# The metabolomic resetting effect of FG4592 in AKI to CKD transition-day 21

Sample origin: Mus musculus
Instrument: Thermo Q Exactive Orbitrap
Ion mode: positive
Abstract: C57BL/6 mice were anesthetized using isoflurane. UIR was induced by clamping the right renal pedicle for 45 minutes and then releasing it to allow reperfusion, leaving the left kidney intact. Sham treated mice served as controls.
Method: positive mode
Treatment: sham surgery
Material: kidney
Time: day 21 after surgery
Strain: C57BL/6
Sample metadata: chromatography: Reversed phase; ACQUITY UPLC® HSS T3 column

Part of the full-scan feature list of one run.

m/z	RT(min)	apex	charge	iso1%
450.3	13.59	7.1e5	-	-
112.5	13.59	6.1e5	-	-
299.3	13.59	5.1e5	-	-
167.0	13.59	4.9e5	-	-
192.0	13.59	4.9e5	-	-
746.6	13.59	4.8e5	1	58
336.3	13.59	4.4e5	-	-
290.3	13.59	4.3e5	-	-
800.6	13.59	4.3e5	-	-
654.6	13.59	4.1e5	1	56
360.7	13.59	4.0e5	-	-
739.5	13.59	3.7e5	-	-
216.0	13.59	3.1e5	-	-
98.1	13.59	3.0e5	-	-
747.5	13.59	2.9e5	-	-
237.1	13.59	2.9e5	-	-
233.6	13.59	2.8e5	-	-
710.5	13.59	2.2e5	-	-
366.3	13.61	3.2e6	-	-
546.4	13.61	3.1e6	1	27
500.3	13.61	2.1e6	-	-
480.3	13.61	1.6e6	1	28
256.3	13.61	1.4e6	-	-
104.1	13.61	1.1e6	-	-
455.8	13.61	1.0e6	1	40
120.1	13.61	8.6e5	-	-
279.2	13.61	7.0e5	-	-
444.4	13.61	6.6e5	-	-
456.3	13.61	5.9e5	-	-
297.2	13.61	5.2e5	-	-
251.2	13.61	5.2e5	-	-
337.3	13.61	5.2e5	-	-
282.3	13.61	5.0e5	-	-
734.6	13.61	4.6e5	1	64
84.4	13.61	4.5e5	-	-
221.2	13.61	4.4e5	-	-
235.6	13.61	3.9e5	-	-
276.2	13.61	3.8e5	-	-
312.3	13.61	3.8e5	-	-
720.6	13.61	3.7e5	-	-
